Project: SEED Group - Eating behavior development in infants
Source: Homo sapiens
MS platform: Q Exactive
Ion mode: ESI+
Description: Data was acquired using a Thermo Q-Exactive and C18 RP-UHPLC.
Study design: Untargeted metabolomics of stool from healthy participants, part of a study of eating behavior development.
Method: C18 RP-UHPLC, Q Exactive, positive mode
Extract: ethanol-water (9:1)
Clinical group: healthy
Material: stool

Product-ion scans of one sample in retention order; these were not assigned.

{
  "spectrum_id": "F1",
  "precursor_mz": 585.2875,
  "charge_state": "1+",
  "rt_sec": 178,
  "mz": [585.2897,527.2937,526.2898,486.3048,485.3029,293.1436,277.0945,233.0697,193.0654,155.0710,89.0595,86.0965,70.0654],
  "intensity": [100.0,1.2,3.4,0.9,2.3,2.3,1.0,1.1,1.2,0.8,1.3,1.6,2.1]
}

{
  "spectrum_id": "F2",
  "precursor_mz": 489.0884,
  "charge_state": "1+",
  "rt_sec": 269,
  "mz": [489.0891,147.1169,145.1015,133.1012,121.1013,119.0857,109.1013,107.0856,95.0856,89.0597,86.0965,84.0809,81.0701,70.0654],
  "intensity": [100.0,20.4,20.9,20.8,25.1,20.1,26.4,29.2,27.0,25.0,18.3,39.1,27.5,30.7]
}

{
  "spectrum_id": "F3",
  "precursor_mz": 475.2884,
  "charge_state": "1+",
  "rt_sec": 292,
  "mz": [475.2854,429.2825,271.1210,177.1640,173.1325,159.1170,149.0963,121.1012,119.0856,109.1011,107.0856,95.0855,93.0699,81.0700],
  "intensity": [100.0,12.5,7.6,9.5,9.2,10.0,9.0,9.7,9.9,7.7,9.5,11.6,8.3,9.5]
}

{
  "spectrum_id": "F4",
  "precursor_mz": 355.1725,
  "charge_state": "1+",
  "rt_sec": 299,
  "mz": [355.1734,301.2158,295.1505,171.1382,159.1170,145.1013,133.1010,109.1012,107.0857,97.0647,95.0856,93.0698,81.0700,79.0543],
  "intensity": [100.0,27.3,24.5,26.2,25.5,21.7,24.6,25.9,23.9,27.8,34.9,24.1,30.5,22.0]
}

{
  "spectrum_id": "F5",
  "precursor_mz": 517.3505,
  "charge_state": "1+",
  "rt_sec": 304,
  "mz": [145.1016,132.1020,121.1009,119.0856,109.1012,109.0648,107.0855,95.0854,89.0597,86.0966,83.0856,81.0701,67.0546,55.0548],
  "intensity": [63.9,66.2,65.7,54.6,63.0,65.1,62.5,84.1,100.0,75.6,51.8,96.6,59.1,49.9]
}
